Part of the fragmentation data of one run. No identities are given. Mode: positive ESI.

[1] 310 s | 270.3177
83.086 8
85.100 9
118.923 11
158.927 17
184.204 14
186.223 100
187.221 9
192.909 9
220.886 10
270.316 20

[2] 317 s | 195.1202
91.054 26
105.997 7
107.048 51
108.051 11
126.965 8
130.968 8
135.046 100
137.059 7
170.910 11
181.013 7

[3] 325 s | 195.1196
80.948 9
107.050 52
108.054 13
117.938 13
124.111 9
135.043 100
136.046 15
136.927 10
170.909 9
188.950 9

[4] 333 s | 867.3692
120.092 5
437.192 10
453.167 100
454.169 21
455.177 5
456.176 5
617.160 4
649.893 4
732.671 4
785.499 4

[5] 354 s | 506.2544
130.084 13
136.119 15
330.135 13
356.117 15
382.260 14
431.244 60
446.213 16
449.258 100
450.254 20
467.269 54

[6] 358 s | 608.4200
175.149 5
357.280 100
358.282 34
359.289 6
394.269 4
403.268 5
431.247 7
449.261 22
450.261 4
467.270 6

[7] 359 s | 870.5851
337.273 100
338.277 41
339.287 19
460.288 27
461.285 14
473.239 23
475.236 40
476.245 18
478.293 90
479.294 35

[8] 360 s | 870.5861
82.943 10
216.064 10
337.275 100
338.278 13
460.286 21
473.241 18
474.248 12
475.238 10
478.294 58
479.299 21

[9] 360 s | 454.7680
135.112 6
164.157 5
189.165 14
199.144 7
357.284 27
393.190 6
415.282 100
416.287 13
431.247 6
433.293 12

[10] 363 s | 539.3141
86.095 11
104.106 47
146.983 15
184.069 3
337.274 9
415.277 2
473.190 3
483.249 100
484.254 10
510.276 3

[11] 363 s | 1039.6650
104.105 23
184.074 51
520.337 100
521.350 14
542.337 20
543.330 23
607.199 14
632.210 13
854.779 13
1039.675 14

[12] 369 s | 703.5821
149.972 10
184.075 100
185.081 12
191.088 11
197.031 11
313.281 10
324.083 11
505.124 11
611.373 11
701.433 11

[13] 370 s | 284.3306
85.099 40
100.935 38
116.141 42
116.974 44
137.961 40
200.870 100
202.055 38
254.041 38
254.885 38
259.889 39

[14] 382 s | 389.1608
91.055 21
211.031 31
229.034 84
247.047 100
248.043 15
269.044 18
287.053 72
288.054 22
323.076 46
324.079 20

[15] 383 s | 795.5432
80.949 10
115.958 14
133.969 12
184.072 34
333.137 12
382.282 9
738.520 9
738.972 12
783.801 13
795.544 100

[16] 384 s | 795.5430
184.074 26
196.926 9
313.874 10
316.913 9
339.266 9
386.210 9
396.251 8
523.295 13
715.008 10
795.541 100

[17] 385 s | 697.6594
123.953 15
128.957 10
140.069 9
184.073 40
242.088 11
285.892 12
354.036 17
360.330 100
361.326 42
466.808 11

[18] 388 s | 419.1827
97.099 9
136.079 9
146.982 10
184.073 15
185.887 10
195.000 11
221.060 25
321.147 19
322.148 11
419.184 100

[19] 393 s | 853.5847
297.107 7
370.761 6
515.320 7
670.611 12
671.603 7
672.596 7
794.604 10
795.615 9
795.934 7
853.586 100

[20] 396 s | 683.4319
171.118 7
223.131 9
226.949 11
304.225 8
325.805 7
355.258 10
526.152 8
546.344 8
631.872 7
683.432 100

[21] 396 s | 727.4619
146.982 11
184.074 32
266.076 7
364.960 7
542.490 37
665.315 7
666.482 19
667.487 9
725.398 8
727.463 100

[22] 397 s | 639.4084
189.125 4
211.091 5
281.246 5
313.022 4
345.252 5
401.272 6
444.754 4
467.409 6
486.051 5
639.407 100

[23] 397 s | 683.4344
311.190 10
355.271 14
397.778 11
408.278 10
471.159 11
487.279 18
517.665 13
525.222 13
643.785 12
683.433 100

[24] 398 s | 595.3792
190.927 9
194.168 10
239.086 11
255.212 9
269.010 10
328.916 9
341.363 9
551.996 10
578.413 11
595.383 100

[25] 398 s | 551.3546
120.083 9
184.073 22
222.999 8
239.085 9
266.290 8
345.244 10
402.187 8
423.050 8
429.120 11
551.355 100

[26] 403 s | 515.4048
83.059 67
109.103 13
178.912 13
184.884 21
256.264 100
283.260 45
284.266 25
357.753 14
451.779 14
512.502 29

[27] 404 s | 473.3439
122.099 8
177.947 8
198.039 7
213.051 12
223.097 8
238.151 12
346.236 7
377.201 8
386.069 7
473.341 100

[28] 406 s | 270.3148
121.103 4
155.105 3
157.102 4
178.088 4
184.208 7
186.224 50
187.225 7
213.864 3
254.250 4
270.318 100

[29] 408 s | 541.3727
95.088 6
109.100 6
157.016 6
184.890 9
263.124 7
282.286 17
380.225 7
457.313 6
483.259 7
541.371 100

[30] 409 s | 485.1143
80.947 8
105.036 10
128.101 7
184.889 15
185.031 8
225.905 9
288.164 8
301.059 11
387.308 10
485.119 100

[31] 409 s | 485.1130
80.950 63
81.069 69
87.049 83
150.101 83
237.223 66
343.236 100
349.277 68
379.211 74
385.193 66
388.992 91

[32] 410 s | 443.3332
137.002 10
144.971 11
192.980 12
225.042 13
295.134 10
367.383 23
377.245 20
399.239 11
440.295 10
443.330 100

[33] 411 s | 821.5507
86.097 6
119.955 6
124.997 6
184.073 100
185.073 14
186.077 6
200.951 6
764.602 8
765.603 6
821.553 39

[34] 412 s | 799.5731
82.943 3
123.116 3
124.999 5
184.073 100
185.083 2
247.170 2
355.266 28
356.267 12
373.273 4
661.537 3

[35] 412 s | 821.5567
86.097 5
184.073 100
185.080 14
186.091 4
216.925 5
640.594 4
640.878 4
641.609 5
764.616 6
821.558 28

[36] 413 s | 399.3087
113.024 6
121.068 6
128.953 5
195.985 5
298.276 14
299.278 8
344.155 4
369.204 5
396.422 4
399.308 100

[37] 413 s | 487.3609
90.977 9
140.067 7
184.889 9
240.234 8
244.849 9
373.163 7
381.072 8
413.110 7
432.228 8
487.363 100

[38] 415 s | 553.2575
223.065 2
306.899 3
311.297 4
419.189 6
420.183 4
537.395 3
550.642 5
551.354 4
551.627 7
553.259 100

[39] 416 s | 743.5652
79.064 1
80.946 1
83.059 1
184.073 4
200.954 1
374.312 1
603.533 1
605.549 1
739.555 1
743.564 100

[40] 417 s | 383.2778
80.948 5
90.975 7
135.119 11
137.133 6
161.134 6
173.014 5
184.076 5
284.143 6
325.168 7
383.276 100

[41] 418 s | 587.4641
83.060 100
84.062 4
527.390 18
528.398 7
584.375 2

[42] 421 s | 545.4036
184.890 8
204.988 4
216.920 4
226.882 7
252.880 4
431.226 4
450.837 5
454.180 5
487.286 6
545.404 100

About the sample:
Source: Bifidobacterium longum
Mass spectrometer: maXis
Preparation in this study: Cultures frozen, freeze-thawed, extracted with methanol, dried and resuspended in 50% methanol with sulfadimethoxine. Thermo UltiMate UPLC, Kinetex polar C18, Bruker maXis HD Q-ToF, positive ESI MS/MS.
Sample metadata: medium: fecal culture medium with bile salts; time: 72 h anaerobic incubation; extract: methanol; material: bacterial culture; strain: Bifidobacterium longum subsp. longum 35B; method: polar C18 reverse phase, positive ESI, maXis Q-ToF
Study: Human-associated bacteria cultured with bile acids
